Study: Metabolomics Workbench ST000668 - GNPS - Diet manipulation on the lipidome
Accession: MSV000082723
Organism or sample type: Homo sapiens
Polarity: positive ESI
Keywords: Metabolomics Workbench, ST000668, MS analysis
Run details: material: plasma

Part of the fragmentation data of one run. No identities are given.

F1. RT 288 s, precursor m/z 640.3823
280.116  2 | 336.179  3 | 337.182  2 | 454.124  3 | 455.127  4 | 510.186  12 | 511.189  22 | 566.248  5 | 567.252  21 | 622.311  6 | 623.312  100

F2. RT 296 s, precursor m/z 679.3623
59.063  9 | 509.183  2 | 565.245  1 | 621.308  15 | 666.365  12 | 677.188  1 | 679.360  100

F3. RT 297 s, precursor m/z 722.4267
102.128  12 | 621.306  8 | 679.360  100 | 722.426  69

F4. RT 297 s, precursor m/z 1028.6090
391.282  5 | 509.182  3 | 565.244  6 | 621.308  100 | 638.333  38 | 679.360  21 | 722.427  46 | 1028.604  12

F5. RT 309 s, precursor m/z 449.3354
58.905  4 | 59.062  72 | 139.076  3 | 149.022  100 | 167.033  18 | 191.070  8 | 209.079  11 | 279.156  7 | 289.291  5 | 354.372  19 | 391.283  32 | 445.363  9

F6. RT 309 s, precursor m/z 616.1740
149.022  4 | 167.035  10 | 174.150  12 | 177.091  6 | 177.113  3 | 181.051  3 | 191.074  3 | 191.142  3 | 209.078  8 | 209.087  3 | 219.172  3 | 223.056  3 | 233.148  3 | 279.156  8 | 307.104  5 | 325.310  22 | 354.366  13 | 363.172  5 | 373.306  3 | 387.368  3 | 391.283  32 | 403.359  6 | 419.227  5 | 429.372  28 | 433.398  2 | 445.350  4 | 445.364  2 | 449.334  13 | 458.416  100 | 461.398  50 | 475.299  2 | 478.388  23 | 492.317  5 | 492.440  4 | 557.157  19 | 616.171  69

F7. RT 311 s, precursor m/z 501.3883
59.063  3 | 147.116  8 | 181.088  2 | 184.071  2 | 187.119  3 | 213.166  3 | 215.146  3 | 216.973  4 | 229.003  8 | 236.235  3 | 241.060  2 | 258.037  4 | 271.205  4 | 279.102  3 | 279.117  3 | 305.039  5 | 335.172  4 | 339.167  3 | 361.095  5 | 417.156  100 | 417.218  3 | 417.273  2 | 417.328  10 | 417.366  3 | 477.217  2 | 483.382  6 | 484.350  2 | 501.390  63

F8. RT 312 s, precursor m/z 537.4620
58.891  3 | 59.063  18 | 59.081  2 | 147.121  3 | 213.160  5 | 214.993  2 | 215.145  3 | 216.978  2 | 223.051  3 | 229.001  5 | 233.006  4 | 236.233  6 | 258.045  3 | 264.262  4 | 271.201  5 | 275.136  3 | 277.158  3 | 279.118  6 | 301.076  2 | 335.186  4 | 339.180  4 | 361.097  10 | 376.348  2 | 400.278  3 | 417.156  70 | 417.363  5 | 483.378  15 | 501.348  12 | 501.389  100 | 501.464  5 | 512.408  4 | 537.459  11

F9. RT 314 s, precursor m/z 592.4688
104.110  3 | 184.075  4 | 239.175  2 | 352.355  100 | 352.388  2 | 383.329  61 | 534.376  3 | 592.468  53

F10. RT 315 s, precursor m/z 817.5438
163.111  4 | 179.106  3 | 184.073  33 | 185.076  12 | 186.076  11 | 217.158  13 | 219.174  70 | 260.165  4 | 346.175  11 | 352.356  23 | 383.329  20 | 564.340  37 | 576.266  3 | 592.466  34 | 618.180  8 | 632.331  17 | 677.541  2 | 678.471  3 | 678.549  100 | 688.390  18 | 713.486  3 | 744.457  9 | 757.544  5 | 782.503  16 | 800.525  2 | 817.541  81

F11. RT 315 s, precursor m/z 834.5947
163.112  2 | 184.072  15 | 185.076  2 | 217.158  11 | 219.173  62 | 236.237  2 | 260.162  6 | 264.266  3 | 346.174  15 | 352.357  11 | 383.328  6 | 470.220  2 | 474.469  3 | 492.473  16 | 503.292  2 | 510.487  4 | 564.338  44 | 576.263  5 | 592.466  21 | 618.176  6 | 632.329  32 | 677.542  2 | 678.547  63 | 688.394  23 | 744.455  9 | 757.558  5 | 759.558  3 | 761.483  4 | 774.517  3 | 775.496  3 | 782.508  21 | 816.581  24 | 817.547  100 | 817.637  3 | 834.588  70

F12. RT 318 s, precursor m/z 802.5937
184.073  23 | 701.556  3 | 752.520  11 | 784.583  100 | 802.592  67

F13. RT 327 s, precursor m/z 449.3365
59.063  15 | 149.025  3 | 151.074  5 | 165.055  2 | 165.088  2 | 167.069  18 | 193.085  3 | 207.101  5 | 352.355  4 | 366.372  8 | 383.327  2 | 391.282  6 | 413.339  2 | 431.350  100 | 449.339  3

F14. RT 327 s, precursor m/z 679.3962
59.063  11 | 167.069  3 | 184.072  99 | 185.076  7 | 207.109  2 | 340.352  2 | 349.342  2 | 352.358  3 | 366.372  8 | 383.331  3 | 391.288  6 | 413.323  2 | 431.350  100 | 449.329  4 | 519.361  4 | 533.351  2 | 533.392  3 | 618.177  11 | 653.437  95 | 670.463  36

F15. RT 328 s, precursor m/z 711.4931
184.073  85 | 701.557  100 | 711.488  12

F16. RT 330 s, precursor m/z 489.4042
59.063  30 | 167.070  9 | 413.340  3 | 429.371  6 | 431.350  100 | 453.333  13 | 476.409  6 | 489.403  54

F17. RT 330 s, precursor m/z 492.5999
102.128  4 | 149.024  2 | 165.090  3 | 167.068  3 | 413.338  2 | 429.371  20 | 431.350  87 | 447.342  7 | 453.331  9 | 461.396  3 | 475.301  3 | 476.408  7 | 489.403  100

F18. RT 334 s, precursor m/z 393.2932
57.073  7 | 71.085  4 | 72.089  2 | 121.030  13 | 149.022  100 | 150.025  48 | 151.026  23 | 168.036  7 | 171.036  6 | 177.012  9 | 177.041  18 | 195.018  59 | 195.053  18 | 201.048  6 | 219.059  33 | 219.090  6 | 237.061  9 | 237.078  14 | 279.091  49 | 279.154  5

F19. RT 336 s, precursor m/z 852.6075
184.072  11 | 203.142  3 | 219.174  92 | 728.452  2 | 784.518  15 | 801.546  100 | 834.595  29 | 852.601  37

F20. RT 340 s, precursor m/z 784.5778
184.073  34 | 219.173  31 | 721.579  11 | 727.569  74 | 766.570  9 | 774.558  100 | 784.579  46

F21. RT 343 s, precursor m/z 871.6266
88.113  5 | 184.073  21 | 730.534  100 | 871.621  36

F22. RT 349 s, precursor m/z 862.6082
264.268  11 | 502.495  5 | 520.507  40 | 538.517  7 | 804.547  3 | 806.504  22 | 822.480  100 | 844.612  40 | 862.621  44

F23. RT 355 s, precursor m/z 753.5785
184.073  37 | 185.075  5 | 704.576  2 | 705.577  100 | 718.534  32 | 753.571  6

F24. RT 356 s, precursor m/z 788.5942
184.073  12 | 573.490  3 | 595.468  13 | 603.531  5 | 704.574  10 | 719.458  13 | 730.538  10 | 756.552  21 | 768.552  26 | 778.534  100 | 780.553  4 | 788.592  28

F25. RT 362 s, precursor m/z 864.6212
184.072  15 | 369.350  8 | 522.514  2 | 806.565  100 | 846.627  11 | 864.622  32

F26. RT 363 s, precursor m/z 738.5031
121.099  2 | 133.100  4 | 135.116  10 | 147.115  13 | 149.131  9 | 159.114  2 | 161.130  13 | 175.150  7 | 175.171  2 | 184.072  8 | 189.163  6 | 203.175  2 | 215.175  2 | 243.207  6 | 313.275  12 | 369.350  100 | 404.388  5 | 597.477  40 | 597.499  10 | 726.560  4 | 738.514  52

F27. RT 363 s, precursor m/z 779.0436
184.072  15 | 595.464  3 | 596.471  4 | 703.568  16 | 719.461  3 | 720.463  5 | 757.553  100 | 761.588  8

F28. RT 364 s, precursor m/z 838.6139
184.072  8 | 645.482  19 | 769.472  19 | 780.550  30 | 806.566  17 | 810.595  5 | 820.618  3 | 828.549  100 | 838.611  14

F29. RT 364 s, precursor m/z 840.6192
184.072  20 | 645.480  5 | 769.473  5 | 780.546  32 | 782.564  100 | 806.565  6 | 820.615  4 | 828.546  37 | 838.605  14 | 840.617  24

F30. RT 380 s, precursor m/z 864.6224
184.072  12 | 556.501  16 | 680.491  28 | 732.547  50 | 739.565  100 | 806.561  59 | 846.633  2 | 864.621  11

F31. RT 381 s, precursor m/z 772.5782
184.073  33 | 579.532  33 | 580.537  3 | 581.538  15 | 766.568  3 | 768.572  3 | 770.566  100 | 772.574  21

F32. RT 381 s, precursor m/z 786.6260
184.073  100 | 185.076  36 | 186.077  29 | 187.081  5 | 782.567  12 | 784.056  2 | 784.575  8

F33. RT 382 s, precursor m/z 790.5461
184.072  26 | 185.075  3 | 186.077  3 | 605.545  12 | 649.513  4 | 758.563  2 | 782.565  35 | 785.573  35 | 786.581  100

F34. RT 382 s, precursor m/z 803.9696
184.072  33 | 605.547  18 | 621.483  11 | 649.517  11 | 732.549  4 | 745.471  11 | 758.565  10 | 782.565  100 | 783.568  10 | 785.573  25 | 786.579  79 | 790.571  90

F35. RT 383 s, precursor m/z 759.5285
86.097  4 | 124.999  9 | 184.072  100 | 184.850  3 | 184.862  4 | 184.959  8 | 185.074  37 | 496.336  3 | 497.339  4 | 576.501  2 | 722.514  2 | 757.140  22

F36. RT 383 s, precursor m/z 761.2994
124.999  3 | 184.073  100 | 185.075  30 | 186.077  16 | 759.136  3 | 759.568  18

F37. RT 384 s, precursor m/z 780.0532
184.072  29 | 185.075  7 | 186.076  4 | 597.482  6 | 721.471  8 | 758.564  11 | 759.567  14 | 760.569  23 | 761.573  100

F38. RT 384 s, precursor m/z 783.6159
124.999  4 | 184.072  100 | 184.959  2 | 185.075  30 | 761.574  3 | 780.546  6 | 781.060  11

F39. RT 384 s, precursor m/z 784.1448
124.999  2 | 184.073  100 | 185.076  16 | 186.077  3 | 782.060  2

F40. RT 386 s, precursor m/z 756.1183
184.072  25 | 575.500  100 | 716.519  51 | 717.586  2
